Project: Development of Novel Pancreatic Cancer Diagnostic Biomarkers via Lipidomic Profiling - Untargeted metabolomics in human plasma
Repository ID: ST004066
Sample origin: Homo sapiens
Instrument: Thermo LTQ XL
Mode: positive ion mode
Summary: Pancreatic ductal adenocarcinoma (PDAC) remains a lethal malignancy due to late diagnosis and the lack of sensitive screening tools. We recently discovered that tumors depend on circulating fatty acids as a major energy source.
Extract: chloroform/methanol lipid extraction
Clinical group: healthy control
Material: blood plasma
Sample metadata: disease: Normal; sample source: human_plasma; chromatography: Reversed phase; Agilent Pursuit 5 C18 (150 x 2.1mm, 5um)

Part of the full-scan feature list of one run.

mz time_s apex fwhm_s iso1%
166.085 79 2.7e6 15 -
245.135 81 2.4e6 2 -
145.016 83 1.5e6 95 -
205.074 83 1.5e6 98 -
229.140 89 1.9e6 5 -
207.158 90 2.0e6 5 -
163.132 90 8.4e5 2 -
359.202 92 2.0e6 5 -
391.228 93 1.5e6 4 -
301.140 96 8.7e5 12 -
104.114 97 1.2e6 151 -
405.244 99 9.8e5 3 -
373.218 99 7.1e5 2 -
103.111 101 1.7e7 164 -
79.075 101 3.8e6 163 -
376.258 104 4.0e7 9 23
121.122 104 3.6e7 39 7
393.284 104 2.4e7 20 22
398.239 105 9.6e6 29 21
61.064 105 1.0e7 147 -
384.215 115 3.8e6 8 23
286.142 118 3.0e6 9 -
260.192 118 5.0e5 4 -
368.220 121 1.2e6 9 -
260.193 125 5.6e5 7 -
189.096 125 4.6e5 10 -
316.247 127 1.3e6 9 -
83.046 130 5.0e5 11 -
135.101 132 1.2e6 139 -
121.122 136 3.1e7 20 -
260.236 136 3.3e6 6 18
358.200 137 5.0e5 3 -
121.122 143 3.6e7 19 -
83.046 143 7.1e5 21 -
189.096 143 4.9e5 8 -
157.083 145 7.7e5 58 -
199.168 145 5.7e5 45 -
342.263 146 5.5e5 5 -
185.116 151 4.3e5 2 -
274.273 161 6.2e5 5 -
185.116 161 5.1e5 9 -
280.161 163 7.1e5 30 -
288.288 171 5.3e6 9 16
121.122 173 2.9e7 93 -
313.142 173 1.1e6 5 -
259.189 174 1.1e7 9 -
281.171 174 4.7e6 8 -
185.116 174 9.4e5 8 -
276.216 176 1.0e6 5 -
260.236 176 3.0e6 6 -
279.158 177 8.8e6 9 16
205.084 177 2.4e6 8 -
301.140 178 5.8e6 7 16
149.023 178 2.6e6 6 -
205.074 180 8.8e5 3 -
304.299 181 2.4e6 8 -
393.310 185 3.1e7 6 25
415.291 185 2.1e6 6 -
288.288 187 3.4e6 7 -
290.283 188 4.4e6 7 20
205.081 188 1.1e6 8 -
260.192 188 7.0e5 49 -
145.016 190 6.2e5 8 -
205.075 191 7.6e5 4 -
352.306 191 1.0e6 4 -
205.084 193 1.2e6 12 -
273.205 195 6.9e5 2 -
199.168 197 5.5e6 5 -
287.220 197 4.7e6 5 15
309.202 197 4.2e6 5 -
304.247 197 3.3e6 5 -
111.116 197 1.3e6 5 -
145.016 200 5.2e5 8 -
205.084 204 1.2e6 27 -
329.257 204 8.7e5 4 -
468.306 210 2.5e6 4 -
490.288 210 6.6e5 3 -
542.321 210 1.1e6 4 -
285.241 211 6.7e5 2 -
309.202 212 6.8e5 5 -
323.196 212 6.7e5 3 -
301.215 212 1.2e6 3 -
157.083 215 4.5e5 2 -
516.304 217 1.0e6 4 -
494.322 219 4.0e6 5 21
299.257 219 7.0e5 6 -
228.231 222 7.3e5 3 -
568.337 224 2.5e6 3 27
316.319 224 2.3e6 10 -
544.337 225 2.2e6 5 -
482.321 225 9.0e5 4 -
545.341 226 6.6e5 3 -
520.337 228 8.3e6 5 26
542.319 228 1.1e6 4 -
303.231 229 2.2e6 4 -
325.212 230 9.0e5 2 -
214.252 232 1.1e6 9 -
288.267 232 9.3e5 5 -
344.257 234 2.6e6 4 -
327.230 234 2.2e6 4 -
349.212 234 1.4e6 3 -
546.353 237 5.6e5 3 -
518.319 238 1.9e6 13 26
496.337 240 3.6e7 6 26
332.330 240 5.0e5 8 -
270.278 242 4.5e5 2 -
522.353 245 1.3e7 5 29
242.247 245 8.6e5 3 -
544.335 246 1.3e6 4 -
230.247 248 9.4e6 12 15
279.158 248 4.9e6 20 -
318.314 248 2.4e6 7 -
301.140 248 1.6e6 20 -
281.171 248 9.3e5 11 -
316.319 249 3.4e6 7 -
480.343 250 3.5e6 4 -
365.301 250 2.2e6 12 -
256.262 252 9.6e6 4 16
343.319 252 3.4e6 14 -
325.309 252 6.1e6 15 22
510.353 253 2.1e6 4 -
482.358 256 4.3e6 4 -
282.278 257 6.9e6 4 18
269.225 258 2.1e6 5 -
228.231 258 1.7e7 5 16
270.278 258 2.6e6 5 -
346.272 260 2.2e6 5 -
353.264 260 1.1e6 8 -
508.373 261 1.2e6 3 -
242.246 261 1.3e6 2 -
283.273 262 3.4e6 3 -
284.293 262 1.6e6 3 -
149.022 262 7.4e5 6 -
379.280 263 1.0e6 2 -
374.324 263 9.4e5 2 -
546.350 264 7.8e6 4 29
524.368 266 1.3e7 5 29
135.101 268 5.0e5 5 -
298.309 270 1.3e7 3 21
242.247 272 6.0e6 3 -
270.278 273 1.8e7 4 18
292.260 273 1.3e6 2 -
324.325 274 1.1e6 2 -
306.275 278 4.2e6 3 -
413.264 279 1.0e7 7 25
284.293 279 7.5e6 4 18
149.023 280 3.5e6 5 -
391.282 280 3.2e7 5 26
424.340 280 1.3e6 10 -
473.315 282 2.5e6 3 -
310.309 283 1.3e7 3 22
332.291 283 5.6e6 3 -
371.314 283 4.8e6 4 -
393.296 283 1.6e6 3 -
381.296 284 2.0e6 3 -
312.325 285 4.1e6 4 -
256.262 286 6.1e7 6 18
298.309 286 2.7e6 4 -
301.139 288 9.8e5 10 -
205.085 288 6.4e5 15 -
325.308 288 5.4e5 12 -
244.262 289 8.2e5 7 -
336.325 289 2.6e6 3 -
311.304 290 2.9e6 4 -
122.125 290 1.1e6 62 -
281.171 290 6.7e5 9 -
219.173 292 7.0e5 3 -
199.168 292 4.4e5 3 -
260.192 293 3.6e5 15 -
280.161 295 3.6e5 4 -
326.340 297 9.5e6 4 23
282.278 299 9.4e5 5 -
280.262 299 7.1e5 2 -
135.101 299 4.6e5 17 -
419.314 299 3.2e5 4 -
270.278 301 3.5e6 5 19
774.561 301 3.7e5 2 -
320.291 302 8.7e5 3 -
298.309 302 9.1e6 4 20
352.356 303 6.5e5 3 -
340.356 303 3.8e5 3 -
312.325 304 6.8e5 5 -
104.114 306 4.7e5 15 -
419.313 306 3.2e5 3 -
340.347 308 7.1e5 4 -
360.322 309 3.3e6 6 24
338.340 310 2.9e7 6 24
435.358 310 1.7e7 5 27
457.339 310 2.3e6 6 -
323.233 310 1.5e6 5 -
98.983 310 9.0e5 4 -
407.383 313 1.5e6 15 -
340.355 314 3.7e6 4 23
284.293 316 4.3e7 6 20
366.321 316 7.8e5 4 -
149.022 318 5.9e5 29 -
298.309 320 1.1e6 5 -
104.114 320 3.4e5 2 -
391.282 321 4.3e5 21 -
354.371 321 4.4e5 2 -
340.319 321 6.6e5 7 -
205.085 323 4.9e5 25 -
301.139 324 1.0e6 51 -
281.171 324 6.2e5 50 -
135.101 324 5.4e5 54 -
260.192 324 4.2e5 20 -
195.035 324 3.4e5 5 -
157.083 324 2.9e5 7 -
104.114 325 3.6e5 11 -
280.161 325 3.6e5 17 -
400.340 330 9.2e5 17 -
372.291 330 4.0e5 10 -
308.293 331 1.5e6 4 -
298.309 332 5.4e5 3 -
429.371 336 1.8e6 5 33
586.436 337 5.0e5 3 -
396.418 337 5.1e5 2 -
242.283 339 6.3e6 14 18
531.405 339 8.9e5 4 -
340.356 339 8.0e5 3 -
366.371 340 5.6e5 3 -
675.541 343 1.5e6 5 39
104.114 344 3.2e5 7 -
258.278 346 2.1e7 26 18
701.556 349 1.4e6 6 44
312.324 351 5.4e5 4 -
442.352 351 1.7e6 5 27
205.085 354 3.0e5 12 -
426.356 355 4.4e5 20 -
391.282 355 2.8e5 5 -
280.161 355 2.6e5 5 -
195.035 357 2.6e5 21 -
689.557 361 4.5e5 5 -
494.564 361 8.6e5 12 35
209.051 361 3.1e5 16 -
260.192 361 3.0e5 8 -
185.092 361 2.8e5 19 -
368.350 363 2.1e5 8 -
780.550 367 8.7e5 7 41
149.022 371 2.2e5 5 -
199.168 371 1.5e5 7 -
83.046 372 2.0e5 7 -
143.045 373 1.9e5 9 -
756.551 374 2.6e5 3 -
680.477 375 2.5e5 3 -
663.450 375 1.6e6 5 45
703.571 377 3.7e6 5 43
806.565 381 7.3e5 8 50
260.192 382 9.4e4 3 -
732.549 384 2.6e5 5 46
729.588 385 1.2e5 3 -
431.386 386 2.4e5 7 -
379.352 387 1.8e6 7 20
185.092 387 1.0e5 9 -
782.567 388 9.7e5 6 51
758.566 394 1.3e6 10 -
760.573 394 1.7e5 7 -
759.570 398 5.8e5 9 -
209.050 402 1.9e5 13 -
260.192 402 1.6e5 15 -
258.278 403 1.8e6 10 17
185.092 403 2.8e5 12 -
272.293 403 2.3e5 9 -
143.045 403 2.0e5 12 -
195.035 403 1.9e5 9 -
199.168 403 1.4e5 12 -
157.083 403 1.3e5 2 -
83.046 405 1.9e5 12 -
808.582 405 1.9e5 6 -
429.370 412 2.8e5 3 -
149.022 412 2.0e5 4 -
452.480 412 3.3e5 4 -
784.581 413 1.7e6 6 52
61.064 414 3.5e6 10 -
810.597 415 4.2e5 6 -
742.570 415 9.8e5 5 47
369.349 416 6.1e6 3 32
768.587 417 1.7e6 4 46
772.581 417 4.6e5 3 -
731.602 418 4.4e5 7 -
794.601 418 3.6e5 2 -
279.157 419 1.1e6 10 -
301.139 419 5.8e5 10 -
281.170 419 3.6e5 11 -
834.597 420 2.4e5 7 -
835.599 422 1.3e5 5 -
734.567 422 1.3e5 4 -
761.584 426 5.5e5 9 -
762.588 428 1.3e5 7 -
760.582 429 1.2e6 9 -
810.596 434 4.6e5 7 49
115.014 436 2.1e5 6 -
185.092 436 4.9e5 7 -
143.045 436 3.5e5 7 -
157.061 437 1.4e5 4 -
83.046 438 2.4e5 13 -
787.601 441 3.5e5 11 -
786.598 444 7.7e5 10 -
301.140 451 8.4e5 6 -
281.171 451 5.5e5 8 -
272.293 451 4.1e5 10 -
157.083 451 2.6e5 9 -
391.282 451 2.5e5 5 -
280.161 451 2.3e5 6 -
259.280 451 2.1e5 4 -
199.168 452 2.1e5 16 -
421.399 457 1.9e5 6 -
812.613 458 4.3e5 10 51
143.045 462 3.7e5 7 -
480.512 465 1.6e6 8 33
279.158 469 2.5e6 11 16
259.189 469 2.5e6 17 15
258.278 469 1.7e6 13 -
205.085 469 5.0e5 11 -
391.282 469 4.8e5 10 -
135.101 469 4.5e5 41 -
157.083 469 3.6e5 19 -
195.035 469 2.9e5 40 -
149.022 470 4.8e5 14 -
115.014 473 2.8e5 6 -
104.114 474 2.4e5 9 -
759.634 474 4.1e5 8 -
760.639 476 1.7e5 3 -
788.614 480 3.3e5 8 -
115.014 482 2.1e5 7 -
157.078 484 2.5e5 3 -
811.666 490 2.9e5 6 -
270.314 496 5.2e6 14 19
391.282 501 3.0e5 9 -
205.085 502 3.4e5 28 -
286.309 503 2.2e7 43 19
115.014 508 2.8e5 4 -
83.046 515 4.7e5 10 -
149.022 518 4.1e5 46 -
302.143 521 3.0e5 11 -
508.543 524 3.3e6 10 38
205.085 528 3.4e5 2 -
258.278 532 2.1e6 27 -
301.140 533 2.4e6 37 16
115.014 533 3.6e5 7 -
281.171 533 1.4e6 38 -
157.083 533 5.4e5 52 -
463.446 541 6.6e6 10 28
813.682 546 5.3e5 11 54
787.665 546 4.4e5 11 -
135.101 552 2.6e5 15 -
287.312 565 1.2e6 78 -
369.350 567 4.5e5 16 -
391.282 569 3.4e5 4 -
205.085 574 3.4e5 25 -
391.282 578 3.1e5 2 -
391.282 587 3.2e5 5 -
122.125 591 3.9e5 12 -
309.202 595 3.5e5 3 -
369.350 599 4.0e5 9 -
258.278 602 2.7e6 92 -
259.281 604 4.5e5 35 -
536.574 605 1.5e6 11 39
157.083 610 6.6e5 73 -
122.125 611 3.7e5 6 -
413.265 614 3.1e5 3 -
391.282 614 3.6e5 13 -
205.085 614 3.3e5 13 -
309.202 617 3.3e5 13 -
259.281 621 3.5e5 6 -
100.998 634 3.1e5 14 -
157.081 637 6.4e5 23 -
413.264 654 3.6e5 34 -
158.963 654 3.2e5 2 -
100.998 655 3.5e5 3 -
391.282 660 3.7e5 45 -
226.950 661 4.6e5 82 -
158.963 661 3.7e5 13 -
122.125 661 3.8e5 42 -
205.085 661 3.6e5 30 -
309.202 668 3.9e5 103 -
100.998 668 3.2e5 9 -
205.085 677 3.8e5 14 -
158.963 678 3.8e5 8 -
157.061 678 3.7e5 29 -
413.264 684 3.2e5 6 -
369.349 693 6.9e5 22 -
413.265 700 3.3e5 2 -
122.125 702 3.5e5 19 -
157.061 703 3.3e5 8 -
158.963 705 3.3e5 3 -
413.264 706 3.2e5 7 -
413.264 716 3.9e5 10 -
205.085 724 3.2e5 13 -
135.101 724 3.1e5 9 -
157.061 731 3.2e5 7 -
226.950 734 3.4e5 7 -
135.101 738 3.5e5 8 -
391.282 738 3.3e5 13 -
157.061 748 3.3e5 8 -
100.998 748 2.7e5 4 -
367.334 763 1.8e6 15 29
369.350 763 1.1e6 31 -
100.998 783 2.6e5 17 -
122.125 791 4.8e5 116 -
